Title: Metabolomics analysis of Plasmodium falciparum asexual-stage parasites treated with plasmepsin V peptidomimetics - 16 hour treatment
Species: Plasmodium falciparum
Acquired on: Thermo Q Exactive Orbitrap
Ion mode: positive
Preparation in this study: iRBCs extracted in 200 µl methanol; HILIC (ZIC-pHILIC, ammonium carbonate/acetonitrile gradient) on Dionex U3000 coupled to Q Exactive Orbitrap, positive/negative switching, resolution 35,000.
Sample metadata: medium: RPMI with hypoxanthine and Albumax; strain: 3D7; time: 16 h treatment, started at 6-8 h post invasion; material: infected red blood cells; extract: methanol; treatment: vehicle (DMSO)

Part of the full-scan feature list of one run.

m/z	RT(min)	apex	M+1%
235.921	8.05	7.9e4	-
592.798	8.05	7.1e4	-
874.302	8.05	5.4e4	-
259.165	8.05	4.1e4	-
358.918	8.07	4.1e5	-
103.050	8.07	7.0e4	-
145.097	8.07	5.2e4	-
734.566	8.07	4.3e4	-
168.123	8.07	3.7e4	-
240.102	8.08	4.4e4	-
300.706	8.08	4.1e4	-
528.888	8.08	3.9e4	-
716.828	8.10	4.0e5	-
968.774	8.10	2.1e5	-
549.868	8.10	4.7e4	-
340.339	8.10	4.2e4	-
256.059	8.12	8.7e4	-
884.792	8.13	3.2e5	-
570.846	8.13	2.6e5	-
398.884	8.13	8.0e4	-
128.963	8.13	6.9e4	-
800.810	8.15	3.7e5	-
778.828	8.15	2.5e5	-
758.819	8.15	1.8e5	17
658.773	8.15	9.9e4	-
244.081	8.15	7.8e4	-
379.149	8.15	7.1e4	-
319.903	8.15	5.9e4	-
249.205	8.15	4.9e4	-
239.127	8.15	4.5e4	-
227.138	8.15	4.4e4	-
705.837	8.16	1.7e5	-
361.138	8.16	1.1e5	-
885.293	8.16	8.5e4	57
636.792	8.16	8.3e4	-
1178.730	8.16	7.6e4	-
1105.736	8.16	6.8e4	-
173.080	8.16	6.7e4	-
790.319	8.16	6.3e4	-
780.798	8.16	6.3e4	-
250.188	8.16	6.1e4	-
539.847	8.16	6.1e4	-
266.063	8.16	4.4e4	-
162.040	8.18	1.5e5	-
769.809	8.18	1.3e5	-
497.855	8.18	5.0e4	-
1030.776	8.20	1.3e5	-
128.970	8.20	4.6e4	-
497.306	8.20	4.0e4	-
144.080	8.21	1.5e5	-
249.148	8.21	1.3e5	-
114.055	8.21	1.1e5	-
1114.755	8.21	8.5e4	-
393.863	8.21	8.4e4	-
1189.720	8.21	7.2e4	-
927.284	8.21	5.5e4	-
179.066	8.21	4.9e4	-
676.809	8.23	1.2e5	-
530.828	8.23	9.1e4	-
1021.754	8.23	8.9e4	-
170.060	8.23	6.6e4	-
1116.735	8.23	5.8e4	-
232.034	8.23	5.0e4	-
665.818	8.23	4.9e4	-
118.065	8.24	1.2e5	-
146.059	8.24	1.1e5	-
843.800	8.24	4.9e4	-
698.541	8.24	4.4e4	-
969.273	8.24	4.1e4	116
189.074	8.26	1.4e5	-
269.126	8.26	1.3e5	-
1010.765	8.26	1.2e5	35
208.938	8.26	9.8e4	-
264.142	8.26	9.3e4	-
698.790	8.26	6.6e4	-
280.162	8.26	4.6e4	-
853.791	8.27	1.1e5	-
130.966	8.27	1.0e5	-
130.065	8.27	6.6e4	-
163.133	8.27	3.9e4	-
1053.757	8.27	3.7e4	-
486.835	8.29	1.4e5	-
990.754	8.29	9.6e4	-
612.835	8.29	5.8e4	-
1032.752	8.29	4.8e4	-
236.922	8.29	4.8e4	-
643.837	8.31	1.3e5	-
413.789	8.31	7.1e4	-
835.664	8.31	4.7e4	-
112.087	8.32	9.5e4	-
1262.708	8.32	5.2e4	-
1158.718	8.32	4.9e4	-
277.730	8.32	4.7e4	-
117.057	8.32	4.3e4	-
382.903	8.32	3.9e4	-
706.840	8.32	3.8e4	-
579.864	8.34	1.0e5	-
340.340	8.35	6.3e4	-
352.754	8.35	6.1e4	-
247.101	8.35	6.1e4	-
